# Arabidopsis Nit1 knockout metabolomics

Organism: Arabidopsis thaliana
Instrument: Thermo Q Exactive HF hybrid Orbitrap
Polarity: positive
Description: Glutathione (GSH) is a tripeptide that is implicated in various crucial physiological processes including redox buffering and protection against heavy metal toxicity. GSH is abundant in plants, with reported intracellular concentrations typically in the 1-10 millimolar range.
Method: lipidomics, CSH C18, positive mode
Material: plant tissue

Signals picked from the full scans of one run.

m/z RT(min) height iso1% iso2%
233.112 7.37 6.2e5 - -
608.541 7.37 2.1e6 48 -
901.548 7.37 1.2e6 70 23
798.642 7.37 1.1e6 59 -
229.122 7.37 7.4e5 - -
530.528 7.37 5.8e5 39 -
764.636 7.37 5.7e5 - -
809.656 7.37 5.4e5 - -
814.633 7.38 2.2e6 58 18
595.651 7.38 1.5e6 38 -
898.736 7.38 1.4e6 61 21
721.596 7.38 1.0e6 49 -
209.081 7.38 9.1e5 - -
627.550 7.38 8.7e5 50 -
191.070 7.38 7.4e5 - -
810.676 7.38 6.9e5 69 -
411.362 7.38 6.6e5 38 -
475.430 7.38 6.2e5 43 -
710.667 7.39 5.2e6 47 -
765.618 7.39 1.8e6 53 19
859.643 7.39 3.5e6 64 28
819.626 7.40 1.1e6 62 -
808.549 7.42 5.4e6 51 13
397.383 7.42 5.2e6 32 9
218.140 7.42 3.2e6 - -
208.057 7.42 2.3e6 - -
859.252 7.42 2.1e6 67 61
218.147 7.42 2.1e6 - -
1072.769 7.42 2.0e6 82 28
208.307 7.42 1.6e6 - -
883.251 7.42 1.5e6 - -
884.253 7.42 1.5e6 85 36
208.556 7.42 1.5e6 - -
208.063 7.42 1.4e6 - -
395.368 7.42 1.3e6 - -
208.313 7.42 1.1e6 39 -
341.306 7.42 1.1e6 - -
797.644 7.42 1.1e6 - -
208.562 7.42 9.6e5 - -
763.675 7.42 8.3e5 - -
818.218 7.42 7.9e5 43 -
304.214 7.42 7.9e5 - -
208.806 7.42 7.6e5 - -
712.673 7.42 7.0e5 - -
405.264 7.42 6.7e5 - -
903.320 7.42 6.3e5 - -
413.802 7.42 6.2e5 - -
864.546 7.42 6.1e5 - -
421.383 7.42 5.2e5 - -
135.117 7.42 5.1e5 - -
217.889 7.43 4.9e6 19 -
217.896 7.43 3.2e6 20 -
597.545 7.43 1.1e6 48 -
313.274 7.43 1.0e6 - -
685.665 7.43 6.0e5 - -
653.563 7.44 9.1e5 - -
593.276 7.44 8.5e5 - -
189.164 7.44 8.1e5 - -
817.218 7.44 7.7e5 - -
162.404 7.44 5.9e5 - -
799.716 7.44 5.5e5 - -
532.496 7.44 5.4e5 - -
764.635 7.44 5.3e5 - -
409.383 7.44 1.8e6 37 -
162.149 7.44 1.7e6 - -
341.321 7.44 1.3e6 22 -
217.195 7.44 1.2e6 - -
674.609 7.44 1.1e6 43 -
149.133 7.44 1.1e6 - -
162.153 7.44 1.1e6 - -
463.430 7.44 8.6e5 - -
259.242 7.44 7.6e5 - -
191.179 7.44 7.6e5 - -
162.400 7.44 7.6e5 - -
163.148 7.44 7.4e5 - -
657.582 7.44 7.3e5 - -
205.195 7.44 7.0e5 - -
285.258 7.44 6.9e5 - -
327.305 7.44 6.8e5 - -
273.258 7.44 6.7e5 - -
909.528 7.44 6.5e5 - -
177.164 7.44 6.0e5 - -
304.207 7.44 5.9e5 - -
171.149 7.44 5.4e5 - -
353.321 7.44 5.3e5 - -
404.778 7.45 7.0e5 79 -
214.100 7.46 1.1e6 - -
216.095 7.46 1.0e6 - -
531.493 7.46 8.1e5 - -
754.650 7.46 7.3e5 54 -
160.023 7.46 6.8e5 - -
784.659 7.46 5.1e6 47 20
747.681 7.46 2.5e6 56 18
477.446 7.46 7.0e5 - -
658.586 7.46 5.3e5 - -
214.074 7.47 5.8e5 - -
214.102 7.48 1.3e6 - -
1046.773 7.50 1.6e6 76 25
816.724 7.50 1.1e6 65 23
1026.775 7.50 5.3e5 79 -
721.596 7.51 3.2e6 46 13
870.696 7.51 2.7e6 59 -
763.676 7.51 1.2e6 55 -
789.615 7.51 1.0e6 48 -
798.713 7.51 8.7e5 69 -
1051.728 7.51 3.3e6 58 18
716.641 7.51 1.8e6 43 -
666.605 7.51 1.3e6 34 -
830.667 7.51 1.3e6 61 16
1007.719 7.51 9.5e5 44 9
678.583 7.51 9.2e5 46 -
671.560 7.51 7.6e5 56 -
640.588 7.51 7.2e5 43 -
1002.761 7.51 6.0e5 51 -
749.624 7.51 5.7e5 54 15
647.460 7.53 1.4e6 40 -
620.577 7.54 5.3e6 45 12
646.593 7.54 1.8e6 53 -
692.656 7.54 1.8e6 52 13
714.638 7.54 9.5e5 45 -
595.473 7.54 7.5e5 34 -
654.640 7.54 7.2e5 42 -
680.599 7.55 3.5e6 52 -
739.638 7.55 9.9e5 60 23
699.645 7.55 7.3e5 54 22
734.681 7.55 6.3e5 55 -
688.623 7.56 4.9e6 45 11
685.554 7.56 6.5e5 42 -
214.080 7.57 1.5e6 - -
744.594 7.58 7.8e5 54 -
747.682 7.59 2.0e6 - -
805.684 7.59 1.4e6 55 -
878.707 7.59 1.1e6 51 16
856.726 7.59 9.2e5 42 16
684.651 7.61 1.8e6 - -
413.267 7.61 1.5e6 26 -
706.634 7.61 1.3e6 46 -
780.630 7.61 1.3e6 48 -
748.685 7.61 1.2e6 32 -
1059.749 7.61 8.6e5 76 30
765.692 7.61 6.4e5 70 -
847.644 7.64 2.6e6 63 21
854.661 7.64 1.4e6 58 -
682.614 7.64 1.2e6 57 14
666.605 7.64 8.0e5 47 -
844.605 7.64 6.0e5 72 -
671.559 7.64 5.2e5 47 -
383.368 7.65 1.0e6 38 -
413.802 7.66 1.6e6 58 -
842.688 7.67 5.5e6 59 20
1046.788 7.67 1.7e6 68 24
209.081 7.67 1.1e6 - -
425.378 7.67 1.1e6 39 -
670.615 7.67 8.4e5 42 -
653.588 7.67 7.1e5 52 -
1051.743 7.67 6.4e5 52 -
425.802 7.67 5.8e5 42 -
912.751 7.67 5.7e5 - -
872.617 7.67 5.7e5 54 -
1030.642 7.67 5.6e5 56 -
549.488 7.67 5.5e5 38 -
740.692 7.67 5.3e5 48 -
850.631 7.67 4.0e6 52 16
854.691 7.67 2.4e6 59 23
789.594 7.67 2.0e6 70 23
859.643 7.67 1.5e6 54 16
826.597 7.67 1.5e6 59 -
685.665 7.67 1.1e6 55 -
716.641 7.67 9.6e5 42 -
191.071 7.67 8.6e5 - -
407.368 7.67 8.1e5 33 -
899.606 7.67 7.5e5 55 -
808.551 7.67 7.4e5 - -
737.622 7.67 7.2e5 - -
1000.758 7.67 6.3e5 73 -
397.384 7.67 5.8e5 - -
635.577 7.67 5.3e5 53 -
151.076 7.68 4.5e6 10 -
192.163 7.68 2.6e6 16 -
766.652 7.68 1.9e6 57 -
192.169 7.68 1.7e6 14 -
192.414 7.68 1.5e6 - -
192.419 7.68 1.0e6 - -
750.630 7.68 1.0e6 - -
772.274 7.68 9.8e5 74 67
191.107 7.68 8.0e5 - -
795.676 7.68 6.8e5 64 -
601.498 7.68 6.6e5 17 -
214.102 7.70 1.2e6 - -
177.164 7.70 5.1e5 - -
236.168 7.72 2.4e6 - -
522.561 7.72 1.9e6 31 -
816.723 7.72 1.4e6 58 28
769.489 7.72 7.0e5 - -
886.736 7.72 2.8e6 63 24
908.717 7.72 2.7e6 62 19
892.245 7.72 1.5e6 88 75
772.613 7.72 9.2e5 - -
896.673 7.72 9.1e5 53 -
882.028 7.72 7.0e5 118 -
751.712 7.72 6.1e5 64 -
821.679 7.72 5.4e5 41 -
630.598 7.73 5.1e6 51 14
653.564 7.73 3.7e6 51 12
448.841 7.73 1.2e6 61 -
162.149 7.73 1.2e6 - -
546.526 7.73 1.2e6 - -
162.153 7.73 8.0e5 - -
162.400 7.73 5.6e5 - -
669.538 7.74 6.6e5 - -
780.630 7.76 5.4e5 - -
800.729 7.77 1.7e6 60 19
646.593 7.77 1.2e6 55 -
633.544 7.77 6.8e5 62 -
805.684 7.77 1.1e6 69 19
214.102 7.78 1.6e6 - -
131.163 7.80 1.8e6 - -
392.778 7.80 1.0e6 45 -
789.617 7.80 7.7e5 63 -
821.627 7.80 6.2e5 - -
722.646 7.80 6.1e5 53 -
1164.840 7.80 5.2e5 60 36
784.550 7.81 4.4e6 43 15
835.643 7.81 2.9e6 55 15
830.688 7.81 2.8e6 67 17
395.368 7.81 1.4e6 31 -
816.673 7.81 7.3e5 45 -
785.664 7.81 6.6e5 - -
214.080 7.82 1.4e6 - -
131.163 7.83 2.0e6 - -
775.679 7.84 9.7e5 57 23
694.673 7.85 7.2e5 54 -
770.724 7.85 6.6e5 59 22
787.601 7.85 5.1e5 68 -
690.639 7.85 2.8e6 50 11
782.646 7.85 2.1e6 60 -
324.217 7.85 1.3e6 21 -
632.598 7.85 1.2e6 - -
397.383 7.87 4.0e6 32 4
813.623 7.87 2.7e6 57 18
854.665 7.87 1.1e6 51 -
1032.842 7.87 8.0e5 65 -
1002.776 7.87 6.4e5 77 -
586.593 7.88 1.7e6 48 -
551.556 7.88 1.0e6 52 -
680.656 7.89 2.0e6 49 12
685.665 7.89 6.9e5 44 21
765.618 7.89 5.3e5 36 -
702.638 7.89 5.2e5 45 -
710.667 7.90 2.3e6 49 16
595.473 7.90 1.5e6 39 -
597.489 7.90 1.3e6 41 -
747.608 7.90 1.0e6 63 -
896.675 7.90 9.0e5 56 -
715.640 7.90 8.1e5 - -
409.384 7.90 7.6e5 38 -
808.550 7.90 6.4e5 46 -
785.664 7.90 1.1e6 - -
749.624 7.90 9.5e5 - -
214.102 7.92 1.5e6 - -
957.272 7.93 3.2e6 80 66
226.561 7.93 2.6e6 9 -
226.811 7.93 2.3e6 48 -
227.061 7.93 2.1e6 26 -
784.661 7.93 1.9e6 - -
907.345 7.93 1.7e6 90 -
226.568 7.93 1.6e6 - -
907.367 7.93 1.5e6 87 50
226.818 7.93 1.5e6 48 -
907.155 7.93 1.4e6 89 -
789.618 7.93 1.2e6 59 -
227.068 7.93 1.2e6 20 -
891.239 7.93 8.8e5 77 89
732.648 7.93 8.6e5 - -
977.340 7.93 7.8e5 78 37
907.397 7.93 5.6e5 - -
908.396 7.93 5.3e5 - -
933.273 7.94 2.2e6 70 60
976.338 7.94 6.2e5 - -
302.145 7.96 1.2e6 - -
650.624 7.97 5.8e5 54 -
805.684 7.97 5.2e5 66 -
815.744 7.98 5.7e5 - -
842.665 7.99 7.3e5 52 -
279.153 7.99 6.4e5 - -
131.163 7.99 2.0e6 - -
413.267 7.99 1.8e6 30 -
636.572 7.99 1.6e6 45 10
1035.748 7.99 1.3e6 63 19
1030.793 7.99 7.4e5 59 -
747.683 7.99 5.6e5 - -
922.733 8.01 2.4e6 55 21
900.751 8.01 2.3e6 54 -
1061.764 8.01 5.9e5 56 13
558.559 8.01 5.8e5 32 -
141.001 8.02 4.2e6 - -
214.080 8.02 1.7e6 - -
609.525 8.02 6.0e5 43 -
878.520 8.02 5.8e5 144 -
214.106 8.03 5.6e5 - -
784.661 8.04 2.1e6 65 20
862.693 8.04 1.7e6 59 19
623.682 8.04 1.0e6 46 12
1022.788 8.05 1.8e6 64 24
1027.743 8.05 7.4e5 69 22
214.102 8.06 1.3e6 - -
625.578 8.08 4.3e6 47 12
383.368 8.08 3.6e6 35 -
819.627 8.08 3.4e6 69 20
1048.804 8.08 1.3e6 68 -
160.648 8.08 9.8e5 - -
669.616 8.08 8.1e5 - -
197.081 8.08 8.0e5 - -
160.652 8.08 6.8e5 - -
702.640 8.08 6.4e5 - -
151.889 8.08 6.0e5 - -
883.036 8.08 5.8e5 126 -
401.290 8.08 5.6e5 - -
132.138 8.08 5.1e5 - -
830.688 8.09 4.2e6 52 17
663.534 8.09 2.1e6 41 14
670.636 8.09 1.9e6 44 -
823.643 8.09 1.9e6 60 18
844.704 8.09 1.5e6 54 -
395.368 8.09 1.3e6 40 -
760.661 8.09 1.1e6 67 10
715.547 8.09 1.1e6 37 -
423.399 8.09 7.7e5 37 -
705.519 8.09 7.0e5 42 15
728.633 8.09 6.5e5 49 -
543.493 8.09 5.4e5 - -
808.550 8.09 5.3e5 24 -
663.454 8.09 5.2e5 47 -
694.636 8.09 5.2e5 - -
141.001 8.11 4.4e6 7 -
835.644 8.13 1.2e6 61 -
749.624 8.13 9.7e5 61 25
765.618 8.13 8.9e5 38 -
131.163 8.15 2.1e6 - -
708.630 8.16 1.3e6 60 -
413.267 8.17 1.4e6 28 -
226.952 8.17 5.8e5 - -
710.646 8.19 1.4e6 54 14
721.627 8.19 1.3e6 60 24
730.650 8.19 1.3e6 58 18
281.165 8.19 9.2e5 - -
951.728 8.19 6.3e5 69 26
967.265 8.20 1.1e6 79 54
214.074 8.21 5.9e5 - -
966.264 8.22 1.1e6 - -
846.294 8.24 1.4e6 79 67
627.572 8.24 5.9e5 - -
712.683 8.24 5.5e5 47 -
597.489 8.25 4.0e6 38 -
595.472 8.25 8.7e5 43 -
784.550 8.25 7.1e5 45 -
646.614 8.26 1.1e6 45 -
599.503 8.26 8.4e5 46 -
209.081 8.26 8.1e5 - -
694.636 8.26 9.9e5 - -
401.290 8.28 3.3e6 23 -
191.071 8.28 9.1e5 - -
878.662 8.28 7.2e5 59 -
208.172 8.28 6.5e5 - -
380.280 8.28 5.9e5 - -
768.724 8.29 1.1e6 64 -
858.722 8.29 3.5e6 64 25
425.378 8.29 2.6e6 33 -
663.608 8.29 1.3e6 49 -
268.219 8.29 1.1e6 - -
812.581 8.29 1.0e6 53 -
134.359 8.29 5.4e5 - -
479.393 8.29 5.1e5 - -
716.613 8.30 1.4e6 - -
583.443 8.30 8.5e5 - -
882.734 8.31 9.2e5 69 -
553.441 8.31 2.1e6 44 -
595.489 8.31 6.7e5 - -
587.556 8.31 6.1e5 - -
411.363 8.31 5.6e5 - -
535.431 8.32 4.7e6 - -
393.352 8.32 1.2e6 - -
149.133 8.33 5.5e6 16 -
191.180 8.33 5.0e6 18 -
259.242 8.33 4.9e6 22 -
189.164 8.33 4.9e6 8 -
205.195 8.33 4.0e6 10 -
395.368 8.33 4.0e6 36 -
273.258 8.33 4.0e6 23 -
177.164 8.33 3.5e6 12 -
231.211 8.33 3.4e6 20 -
245.227 8.33 2.9e6 21 -
407.368 8.33 2.8e6 41 -
313.289 8.33 2.7e6 16 -
163.148 8.33 2.6e6 - -
135.117 8.33 2.6e6 - -
257.227 8.33 2.5e6 - -
285.258 8.33 2.5e6 19 -
271.242 8.33 2.4e6 - -
353.321 8.33 2.4e6 - -
